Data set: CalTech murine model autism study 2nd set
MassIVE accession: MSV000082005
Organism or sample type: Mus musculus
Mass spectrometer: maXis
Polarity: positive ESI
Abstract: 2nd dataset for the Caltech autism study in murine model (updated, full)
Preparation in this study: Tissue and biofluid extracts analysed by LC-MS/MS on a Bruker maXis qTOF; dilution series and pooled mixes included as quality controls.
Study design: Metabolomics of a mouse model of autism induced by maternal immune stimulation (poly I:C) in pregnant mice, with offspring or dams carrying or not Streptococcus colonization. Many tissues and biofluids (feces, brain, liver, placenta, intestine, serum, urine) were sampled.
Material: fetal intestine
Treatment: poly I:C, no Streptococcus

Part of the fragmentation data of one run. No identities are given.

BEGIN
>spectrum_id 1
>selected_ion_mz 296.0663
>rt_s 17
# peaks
296.0693 / 1000
276.8403 / 29
270.0560 / 29
259.9671 / 39
251.0050 / 43
238.0341 / 39
236.9927 / 290
222.0208 / 120
206.0524 / 37
204.7675 / 39
204.0277 / 45
196.8753 / 39
187.9890 / 59
187.9446 / 49
174.8932 / 55
171.0502 / 82
170.0345 / 80
169.9858 / 243
169.1097 / 67
169.0833 / 43
163.1239 / 47
158.9308 / 35
152.0239 / 41
148.0023 / 53
140.0688 / 35
114.8936 / 45
105.1127 / 47
104.1093 / 253
END

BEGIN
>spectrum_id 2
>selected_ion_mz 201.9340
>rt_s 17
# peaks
201.9348 / 1000
195.1529 / 69
145.0448 / 76
142.0881 / 76
133.0993 / 115
85.0273 / 160
END

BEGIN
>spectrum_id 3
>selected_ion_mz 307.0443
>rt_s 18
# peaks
307.0453 / 1000
305.1296 / 28
291.9618 / 28
289.1028 / 22
274.0337 / 82
271.0223 / 20
226.0687 / 24
226.0151 / 24
217.0674 / 26
205.9029 / 19
190.1318 / 20
182.0799 / 22
179.9839 / 18
177.0042 / 19
175.0367 / 30
175.0036 / 163
174.0406 / 116
169.9890 / 35
158.9100 / 20
156.0674 / 18
150.0538 / 24
148.0654 / 24
146.9947 / 21
138.0536 / 19
137.0769 / 22
127.0191 / 22
124.9979 / 19
112.0489 / 51
END

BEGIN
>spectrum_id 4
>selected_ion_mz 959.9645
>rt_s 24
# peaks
959.9615 / 1000
958.1965 / 47
926.0715 / 52
922.0149 / 111
914.4833 / 70
896.6685 / 49
826.3123 / 74
774.0273 / 54
750.5301 / 87
690.9904 / 49
665.9388 / 45
655.9483 / 56
643.0305 / 52
636.1879 / 49
620.0657 / 45
451.1470 / 87
426.9975 / 49
315.8683 / 58
309.0366 / 49
307.0438 / 99
260.0543 / 52
206.0591 / 68
176.1193 / 66
175.0044 / 101
169.9864 / 45
137.0432 / 132
133.0975 / 76
118.0891 / 49
END

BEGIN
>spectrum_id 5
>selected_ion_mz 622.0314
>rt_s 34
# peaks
622.0309 / 1000
568.9625 / 33
539.9977 / 57
478.0134 / 29
457.9822 / 30
393.9800 / 46
383.0540 / 31
375.9722 / 24
373.9763 / 32
369.0894 / 29
352.9626 / 32
352.0872 / 24
351.9665 / 32
349.9642 / 34
333.9477 / 33
306.0178 / 26
290.9262 / 28
272.9405 / 59
267.9398 / 23
246.9275 / 60
245.9372 / 35
239.0091 / 32
229.9246 / 27
204.9743 / 50
167.9962 / 50
151.9574 / 30
137.0432 / 37
136.0601 / 54
END

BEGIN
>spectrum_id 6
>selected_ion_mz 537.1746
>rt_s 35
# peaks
534.2964 / 16
531.0373 / 12
519.0029 / 12
474.5515 / 12
472.8392 / 12
394.0288 / 16
344.0573 / 10
274.1025 / 17
269.0878 / 258
268.1041 / 456
172.9867 / 15
139.0522 / 12
138.0464 / 48
137.0461 / 1000
136.0622 / 180
119.0353 / 13
113.0029 / 11
END

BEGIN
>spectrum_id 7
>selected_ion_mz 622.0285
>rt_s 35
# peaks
622.0257 / 1000
568.9194 / 31
558.0223 / 40
541.0235 / 39
540.0062 / 89
525.0757 / 29
497.4117 / 40
484.0788 / 26
477.9880 / 71
476.9337 / 26
416.9638 / 26
393.9737 / 32
373.9641 / 27
331.9441 / 31
311.9442 / 29
310.0098 / 26
292.9234 / 39
288.0306 / 37
276.0779 / 44
272.9651 / 30
247.9323 / 51
227.9276 / 37
208.9781 / 31
193.0023 / 24
186.9669 / 55
181.9350 / 26
137.0454 / 25
126.9996 / 32
END

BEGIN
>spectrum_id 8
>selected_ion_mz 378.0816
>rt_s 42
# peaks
376.1923 / 33
376.1091 / 81
334.9614 / 35
306.9800 / 42
287.2327 / 35
264.8564 / 43
258.9930 / 43
250.0881 / 42
243.9590 / 31
243.0153 / 31
240.8479 / 33
227.0390 / 29
223.9516 / 35
191.0588 / 54
164.8140 / 21
153.0390 / 104
152.0562 / 1000
136.0621 / 185
135.0242 / 55
END

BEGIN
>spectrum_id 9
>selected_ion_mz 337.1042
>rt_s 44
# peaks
337.1059 / 1000
294.1004 / 95
274.0221 / 57
265.9869 / 76
262.9785 / 63
259.9730 / 76
247.9736 / 73
220.0489 / 50
202.0474 / 98
178.0885 / 50
152.0612 / 110
END

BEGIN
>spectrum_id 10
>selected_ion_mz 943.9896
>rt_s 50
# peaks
944.0020 / 1000
856.0531 / 112
823.4595 / 64
823.0643 / 94
811.0206 / 124
809.1129 / 112
799.3625 / 64
794.5219 / 94
778.8175 / 86
743.3506 / 105
733.8963 / 97
727.6940 / 79
727.0366 / 124
726.9448 / 79
723.0211 / 67
712.3056 / 75
707.8508 / 97
690.0392 / 116
682.5715 / 90
651.7619 / 64
640.5110 / 97
555.7797 / 71
548.0103 / 94
533.3396 / 86
376.9531 / 82
357.1503 / 146
193.1030 / 79
112.0465 / 86
END

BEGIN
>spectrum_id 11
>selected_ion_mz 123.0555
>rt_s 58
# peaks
123.0556 / 1000
97.0235 / 48
END

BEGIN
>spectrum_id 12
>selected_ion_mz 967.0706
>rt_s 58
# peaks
957.5591 / 62
923.3641 / 42
923.0211 / 281
922.4014 / 40
922.0101 / 1000
921.9105 / 116
921.8641 / 44
868.1339 / 46
833.8129 / 59
827.8232 / 73
792.9995 / 40
789.9948 / 114
747.5236 / 53
747.4490 / 70
745.4257 / 66
703.1897 / 70
678.9379 / 79
677.9836 / 53
667.0605 / 37
659.1853 / 51
637.0922 / 46
633.8023 / 44
604.8090 / 42
514.6594 / 77
505.8685 / 44
437.4025 / 48
431.9601 / 77
295.9301 / 51
END

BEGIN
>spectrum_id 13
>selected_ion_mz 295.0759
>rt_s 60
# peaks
280.1113 / 65
279.2296 / 86
277.1197 / 65
270.9524 / 59
252.1263 / 59
245.0634 / 100
244.0878 / 56
232.0632 / 50
181.0558 / 53
179.0262 / 68
166.0736 / 50
154.0643 / 80
153.0574 / 124
152.0570 / 1000
135.0303 / 127
113.0517 / 74
112.0509 / 534
112.0185 / 53
97.0279 / 254
END

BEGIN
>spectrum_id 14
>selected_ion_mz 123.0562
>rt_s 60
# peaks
123.0557 / 1000
100.1690 / 152
END

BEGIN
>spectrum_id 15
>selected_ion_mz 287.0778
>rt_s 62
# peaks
285.2744 / 65
285.2088 / 61
285.1814 / 27
268.1152 / 63
263.0351 / 29
240.9915 / 49
226.8935 / 31
137.0674 / 52
137.0484 / 45
136.0616 / 1000
113.0517 / 146
112.0502 / 664
111.9759 / 63
97.0312 / 90
95.0224 / 60
END

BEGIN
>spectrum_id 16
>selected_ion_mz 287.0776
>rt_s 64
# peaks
287.0753 / 69
285.1797 / 75
269.8796 / 69
267.0686 / 123
250.0902 / 45
248.8546 / 45
248.0583 / 48
235.0518 / 66
188.9271 / 39
155.0334 / 96
136.0618 / 1000
129.1080 / 51
124.9349 / 84
119.0347 / 148
113.0523 / 193
112.0512 / 925
112.0177 / 72
97.0283 / 184
96.9892 / 120
95.0269 / 87
END

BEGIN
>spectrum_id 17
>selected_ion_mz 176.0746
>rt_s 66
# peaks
176.0726 / 1000
173.0166 / 65
167.0312 / 116
164.0233 / 54
159.0494 / 297
150.0136 / 76
149.0056 / 45
132.0008 / 93
128.9885 / 56
120.0077 / 138
114.0900 / 68
110.9133 / 76
105.9649 / 68
101.0210 / 51
84.9565 / 144
END

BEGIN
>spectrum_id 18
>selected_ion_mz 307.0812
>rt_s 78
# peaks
307.0844 / 78
291.8995 / 99
262.9874 / 105
226.0844 / 57
211.0587 / 51
185.0726 / 54
176.0739 / 102
170.9176 / 63
153.0658 / 241
152.0578 / 1000
150.0554 / 72
136.0615 / 632
135.0327 / 220
97.0194 / 66
END

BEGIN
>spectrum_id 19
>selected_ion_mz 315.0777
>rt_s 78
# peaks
301.9713 / 70
293.9085 / 33
287.0788 / 32
283.9526 / 30
266.9162 / 46
248.0761 / 30
239.0426 / 40
234.9930 / 26
217.9693 / 28
216.2320 / 54
214.9224 / 37
209.9875 / 35
197.9626 / 35
190.9635 / 44
184.9904 / 28
184.9490 / 30
181.0497 / 47
180.0266 / 30
170.9120 / 28
153.0714 / 58
153.0508 / 151
152.0568 / 1000
150.0450 / 56
149.0571 / 58
149.0137 / 40
148.0096 / 61
98.0355 / 42
97.0292 / 109
END

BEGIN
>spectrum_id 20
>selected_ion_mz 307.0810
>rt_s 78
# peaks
305.2466 / 66
284.9883 / 38
281.0945 / 37
269.9260 / 59
268.1125 / 66
246.9891 / 47
240.9211 / 45
223.0542 / 35
207.9904 / 45
205.0429 / 35
198.9696 / 45
188.0163 / 44
179.1758 / 35
179.0471 / 68
158.0562 / 40
153.0595 / 59
152.0569 / 1000
146.0541 / 56
136.0633 / 732
135.0269 / 108
130.0393 / 54
111.9621 / 87
110.0778 / 61
110.0329 / 61
107.0739 / 52
98.0313 / 49
97.0267 / 117
83.0506 / 51
END

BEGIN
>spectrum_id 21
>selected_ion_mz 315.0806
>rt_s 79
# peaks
313.1957 / 67
313.1454 / 54
277.0717 / 118
271.9072 / 57
270.9882 / 31
269.9981 / 31
250.9431 / 31
243.0314 / 57
221.0324 / 31
203.9591 / 75
153.0429 / 82
152.0588 / 1000
149.0143 / 49
137.9705 / 36
136.0562 / 103
135.0067 / 51
129.0657 / 64
118.0593 / 77
97.0286 / 72
END

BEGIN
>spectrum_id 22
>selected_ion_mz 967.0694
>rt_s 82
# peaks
923.0703 / 90
923.0021 / 115
922.0080 / 1000
921.8972 / 113
921.7881 / 79
921.5576 / 64
862.4496 / 82
853.7012 / 79
823.0367 / 90
822.3304 / 67
811.6291 / 56
788.9504 / 92
779.9475 / 138
760.0052 / 62
747.3796 / 64
742.8528 / 59
702.2124 / 67
690.6394 / 103
677.9956 / 74
665.1567 / 59
566.9611 / 54
550.5013 / 64
473.3553 / 56
425.8878 / 54
366.9154 / 54
362.9253 / 62
293.9326 / 62
115.0366 / 105
END

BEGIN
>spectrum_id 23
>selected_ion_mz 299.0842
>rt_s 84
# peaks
299.0842 / 452
290.0830 / 42
221.0489 / 54
214.0737 / 95
196.9718 / 68
136.0636 / 1000
130.0616 / 60
119.0321 / 140
112.0491 / 74
97.0295 / 137
END

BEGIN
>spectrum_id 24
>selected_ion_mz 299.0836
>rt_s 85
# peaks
299.0827 / 161
283.2634 / 58
282.1163 / 35
275.0777 / 58
269.1215 / 44
268.1134 / 60
247.0929 / 46
241.0892 / 60
238.2083 / 90
227.0034 / 76
209.9720 / 44
189.0967 / 32
184.9880 / 69
170.0669 / 35
136.0629 / 1000
119.0344 / 166
97.0277 / 127
END

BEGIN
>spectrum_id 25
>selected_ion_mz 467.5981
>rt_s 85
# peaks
451.0705 / 53
438.0836 / 41
408.9220 / 33
382.9663 / 62
375.9791 / 50
375.1924 / 33
354.2057 / 43
346.0468 / 34
330.0529 / 34
309.0364 / 33
292.9851 / 33
284.8902 / 43
258.0526 / 43
248.0807 / 67
244.0922 / 43
227.1070 / 36
196.9401 / 38
166.0755 / 33
165.0024 / 51
153.0566 / 132
152.8498 / 46
152.0577 / 1000
152.0197 / 58
135.0288 / 39
113.0538 / 94
112.0497 / 495
104.0289 / 68
97.0286 / 142
END

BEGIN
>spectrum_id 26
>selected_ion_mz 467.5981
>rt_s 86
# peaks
441.8518 / 28
425.5179 / 28
389.0118 / 42
358.2499 / 37
355.2472 / 34
349.7162 / 34
326.0641 / 42
312.8885 / 35
310.1734 / 32
309.0310 / 32
307.8848 / 30
289.9974 / 28
270.0040 / 32
208.0713 / 32
198.8989 / 30
177.0067 / 29
176.9922 / 28
174.8826 / 35
162.0688 / 30
160.0032 / 28
153.0304 / 32
152.0565 / 1000
136.0620 / 50
136.0451 / 52
112.0503 / 371
112.0228 / 68
97.0301 / 79
94.9087 / 49
END

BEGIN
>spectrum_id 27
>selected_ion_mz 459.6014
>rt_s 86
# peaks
449.0564 / 45
444.0888 / 71
419.1564 / 54
415.2655 / 48
408.7001 / 43
349.0768 / 59
348.0693 / 99
331.1867 / 67
308.0181 / 71
263.9539 / 45
213.0243 / 69
208.0746 / 67
206.0122 / 56
196.0104 / 50
194.1065 / 59
174.9036 / 37
164.0541 / 54
153.0551 / 43
152.0576 / 572
137.0620 / 115
136.0616 / 366
135.0302 / 91
128.0736 / 63
127.0378 / 63
119.0339 / 46
113.0557 / 46
112.0507 / 1000
97.0277 / 134
END

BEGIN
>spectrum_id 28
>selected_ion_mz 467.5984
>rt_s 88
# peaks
456.2584 / 103
438.0949 / 90
424.7665 / 93
420.8127 / 90
409.0868 / 103
396.0799 / 138
385.0821 / 74
348.0683 / 122
315.9348 / 96
311.9406 / 74
309.0349 / 64
292.0364 / 61
250.9629 / 64
205.1034 / 77
203.0362 / 112
174.0429 / 87
153.0539 / 74
152.0563 / 1000
152.0103 / 147
150.0750 / 64
136.0599 / 141
135.0351 / 176
131.0872 / 74
113.0552 / 192
112.1151 / 74
112.0519 / 122
104.0540 / 77
97.0291 / 157
END

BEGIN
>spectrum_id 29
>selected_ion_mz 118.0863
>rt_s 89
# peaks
118.0866 / 1000
109.9547 / 114
END

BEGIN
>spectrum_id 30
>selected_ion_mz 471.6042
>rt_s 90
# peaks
462.1135 / 63
404.0814 / 30
396.0923 / 47
349.0682 / 37
348.0663 / 67
330.0635 / 33
312.8929 / 28
279.9630 / 26
270.1096 / 31
268.9740 / 26
268.1048 / 58
265.9872 / 24
263.9462 / 31
250.0906 / 21
232.0038 / 27
205.0999 / 22
186.0787 / 29
181.0479 / 25
177.0000 / 25
154.0621 / 25
153.0600 / 71
152.0562 / 685
149.9663 / 31
137.0634 / 57
136.9345 / 22
136.0624 / 1000
135.0282 / 59
97.0247 / 72
END

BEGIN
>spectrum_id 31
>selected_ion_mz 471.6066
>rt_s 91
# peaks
462.1063 / 49
432.7036 / 25
428.1290 / 22
428.0316 / 38
401.9192 / 28
396.0914 / 51
396.0345 / 22
348.0651 / 49
331.0716 / 25
330.0590 / 98
312.0580 / 24
269.1158 / 53
251.0954 / 24
250.0940 / 70
250.0531 / 23
209.0543 / 24
176.9934 / 27
153.0591 / 50
153.0426 / 59
152.0574 / 949
144.0827 / 24
138.0874 / 21
138.0662 / 26
137.0642 / 53
136.0620 / 1000
135.0297 / 94
119.0342 / 46
97.0301 / 115
END

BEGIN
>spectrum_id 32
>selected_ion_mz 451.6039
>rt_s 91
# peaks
444.2602 / 32
444.0956 / 52
430.9498 / 56
422.0210 / 40
417.5127 / 31
414.4758 / 64
396.0753 / 47
384.1096 / 32
357.3666 / 35
348.0673 / 88
330.0636 / 101
325.1040 / 31
320.0544 / 45
291.0354 / 43
232.0861 / 80
193.0453 / 30
176.9971 / 31
152.0562 / 89
137.0627 / 35
136.9367 / 45
136.0622 / 1000
119.0353 / 49
113.0554 / 38
113.0400 / 52
112.0516 / 410
112.0327 / 65
111.0486 / 40
97.0289 / 223
END

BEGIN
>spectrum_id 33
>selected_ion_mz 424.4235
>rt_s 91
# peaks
411.4442 / 35
410.0172 / 28
372.1405 / 23
368.0097 / 29
361.8600 / 20
349.9525 / 29
348.0746 / 35
330.0541 / 44
312.0490 / 62
296.0348 / 42
291.0107 / 22
286.1106 / 27
268.1088 / 24
232.0464 / 20
231.0466 / 20
219.0797 / 26
215.1149 / 21
214.0745 / 23
195.0061 / 26
160.9388 / 21
153.0595 / 29
152.0576 / 667
137.0629 / 72
136.0622 / 1000
135.0312 / 91
118.9212 / 23
112.0506 / 72
97.0301 / 112
END

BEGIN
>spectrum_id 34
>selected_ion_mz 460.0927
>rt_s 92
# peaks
460.0944 / 55
448.4018 / 22
444.3954 / 22
444.0961 / 50
348.0806 / 37
348.0500 / 28
330.0599 / 74
313.1421 / 106
312.0782 / 33
288.9355 / 26
268.1047 / 21
252.0728 / 25
250.0889 / 41
190.0629 / 21
177.0000 / 33
169.1064 / 25
165.0622 / 21
153.0625 / 64
152.0576 / 1000
150.0791 / 21
137.0664 / 37
136.0621 / 714
135.0303 / 61
126.0652 / 21
119.0443 / 21
113.0387 / 20
112.0526 / 32
97.0279 / 63
END

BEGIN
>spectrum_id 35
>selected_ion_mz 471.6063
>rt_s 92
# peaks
469.5642 / 167
463.1095 / 60
462.1087 / 110
462.0255 / 36
446.0797 / 33
444.0971 / 40
442.7389 / 51
419.0342 / 46
402.9473 / 33
402.1834 / 39
359.2531 / 34
355.1930 / 36
349.0817 / 33
348.0700 / 96
347.0603 / 46
330.0622 / 96
268.0977 / 37
234.0055 / 36
203.0556 / 42
197.1056 / 34
190.0028 / 36
178.0680 / 43
153.0593 / 154
152.0574 / 770
137.0520 / 39
136.0625 / 1000
111.0448 / 45
97.0293 / 267
END

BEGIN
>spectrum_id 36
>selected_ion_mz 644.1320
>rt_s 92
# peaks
644.1332 / 824
569.1065 / 136
569.0645 / 88
568.6083 / 337
546.0291 / 59
543.0732 / 82
525.0591 / 65
485.9673 / 59
462.1001 / 75
451.7090 / 67
428.0190 / 94
388.0132 / 71
348.0724 / 75
330.0606 / 284
312.0526 / 98
291.0296 / 88
278.9445 / 75
234.0162 / 67
232.0840 / 105
193.0525 / 113
153.0591 / 174
153.0405 / 140
152.0565 / 973
150.0768 / 94
137.0657 / 100
136.0625 / 1000
119.0369 / 59
97.0282 / 69
END

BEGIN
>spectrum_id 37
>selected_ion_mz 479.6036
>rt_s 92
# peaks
476.1118 / 65
475.1603 / 55
469.2218 / 55
465.9859 / 69
422.0438 / 41
401.9955 / 43
396.1877 / 39
393.4761 / 43
382.1432 / 51
378.6988 / 41
368.9590 / 45
366.1580 / 65
355.0303 / 45
348.0826 / 63
330.0650 / 98
313.9829 / 39
252.8802 / 41
250.0943 / 57
246.0319 / 45
234.9196 / 47
232.9724 / 45
219.9905 / 57
193.0527 / 47
185.0566 / 43
152.0560 / 1000
136.0632 / 539
135.0284 / 165
134.0502 / 41
END

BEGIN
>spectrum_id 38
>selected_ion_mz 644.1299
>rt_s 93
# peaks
644.1295 / 473
641.6232 / 60
640.6100 / 60
634.5956 / 80
629.1464 / 91
570.7243 / 81
569.5582 / 64
568.1248 / 81
542.0659 / 68
532.0137 / 64
444.1147 / 70
348.0663 / 76
346.0518 / 89
345.8336 / 58
330.0407 / 123
312.0658 / 95
312.0382 / 64
268.1116 / 80
233.0904 / 58
232.0798 / 80
227.0764 / 60
188.0626 / 66
153.0603 / 119
152.0574 / 1000
150.0731 / 80
137.0670 / 72
136.0626 / 718
119.0349 / 70
END

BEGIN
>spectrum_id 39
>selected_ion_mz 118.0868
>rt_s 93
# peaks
118.0861 / 1000
100.9301 / 47
END

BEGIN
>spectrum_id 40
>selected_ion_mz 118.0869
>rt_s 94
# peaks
118.0859 / 1000
92.0594 / 71
90.0463 / 76
END

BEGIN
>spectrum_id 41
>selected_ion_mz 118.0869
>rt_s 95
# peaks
118.0871 / 1000
93.0222 / 114
END

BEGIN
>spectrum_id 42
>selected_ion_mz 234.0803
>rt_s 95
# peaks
234.0806 / 1000
225.0453 / 76
196.9536 / 37
190.1166 / 56
188.9208 / 43
176.9051 / 56
172.1398 / 63
171.0654 / 53
170.0229 / 113
157.0583 / 66
156.0495 / 342
151.9745 / 86
146.0327 / 76
145.0334 / 106
130.0894 / 113
101.0071 / 100
96.0792 / 56
76.0224 / 76
END

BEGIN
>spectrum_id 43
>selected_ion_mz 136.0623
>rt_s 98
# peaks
136.0634 / 1000
119.0365 / 233
113.9618 / 68
113.0375 / 83
END

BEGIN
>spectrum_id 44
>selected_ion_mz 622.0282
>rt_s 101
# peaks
622.0255 / 1000
556.3154 / 29
553.5500 / 51
546.5287 / 55
540.0074 / 114
530.2297 / 31
517.5560 / 61
479.9665 / 30
475.9944 / 63
466.1624 / 30
458.9351 / 37
457.6543 / 36
419.0241 / 35
416.9654 / 34
394.9545 / 29
323.2269 / 29
296.9579 / 36
289.9456 / 41
288.9477 / 50
268.9156 / 34
247.9351 / 86
245.9302 / 51
206.1098 / 34
204.9804 / 65
185.1048 / 29
168.9774 / 30
136.0536 / 35
125.9908 / 40
END

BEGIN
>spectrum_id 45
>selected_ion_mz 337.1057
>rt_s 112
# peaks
337.1041 / 1000
327.1951 / 68
319.2725 / 64
319.0011 / 84
318.1224 / 51
312.9945 / 61
305.0486 / 68
292.9602 / 90
292.0767 / 84
282.1928 / 84
268.0849 / 71
266.9926 / 42
257.1418 / 74
249.9760 / 87
246.1427 / 103
246.0263 / 106
209.0612 / 93
206.0993 / 90
205.0991 / 61
203.8905 / 55
198.1387 / 64
190.0648 / 71
177.0013 / 74
175.1046 / 125
173.1340 / 154
149.0178 / 87
111.0453 / 64
86.0957 / 64
END

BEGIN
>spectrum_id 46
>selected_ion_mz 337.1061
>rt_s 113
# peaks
337.1075 / 1000
335.1649 / 120
322.1172 / 110
313.0125 / 76
305.2115 / 93
290.1783 / 100
282.1096 / 70
254.0467 / 70
247.1884 / 86
239.0631 / 116
236.9572 / 76
233.0402 / 76
226.1230 / 66
201.0273 / 66
195.0931 / 66
194.1005 / 126
191.0219 / 70
190.0278 / 93
173.1277 / 80
169.0246 / 76
165.0657 / 66
164.0781 / 123
162.0595 / 93
148.0647 / 100
122.0318 / 116
120.0831 / 70
112.0774 / 90
86.0995 / 176
END

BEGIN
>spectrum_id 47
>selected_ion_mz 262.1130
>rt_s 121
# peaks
262.1139 / 1000
260.1481 / 109
246.7840 / 158
245.1178 / 119
245.0640 / 173
244.9807 / 54
244.0953 / 69
243.0828 / 79
240.0420 / 119
233.0180 / 213
230.0622 / 129
229.0671 / 149
221.0902 / 94
186.9981 / 134
186.9388 / 79
158.0620 / 84
156.0675 / 109
145.9680 / 94
140.1078 / 114
140.0649 / 139
132.9949 / 163
132.0078 / 149
123.0775 / 124
107.0557 / 153
84.0811 / 134
END

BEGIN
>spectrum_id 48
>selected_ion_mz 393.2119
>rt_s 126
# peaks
393.2092 / 1000
391.2101 / 84
390.9780 / 77
367.1084 / 57
360.1825 / 60
354.9270 / 74
350.9373 / 67
344.8257 / 81
337.1910 / 64
330.0969 / 70
308.9602 / 70
300.1304 / 87
296.8592 / 67
296.1251 / 81
287.1590 / 60
280.0325 / 74
248.9315 / 70
247.1469 / 84
226.2625 / 111
226.1429 / 57
198.1229 / 121
167.0326 / 77
154.0397 / 94
136.0802 / 111
123.9085 / 77
120.0809 / 77
87.0998 / 84
83.0846 / 104
END

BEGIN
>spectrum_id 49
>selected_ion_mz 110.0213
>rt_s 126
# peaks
99.0132 / 418
98.0152 / 349
96.0105 / 445
95.0046 / 110
87.0042 / 1000
END

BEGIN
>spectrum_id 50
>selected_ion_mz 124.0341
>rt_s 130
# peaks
120.9809 / 462
102.9695 / 231
84.9606 / 1000
80.0507 / 731
END

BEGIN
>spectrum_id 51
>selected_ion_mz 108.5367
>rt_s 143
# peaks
106.5393 / 65
98.5127 / 1000
97.5141 / 65
95.0682 / 99
87.5048 / 99
87.0046 / 231
77.0007 / 97
END
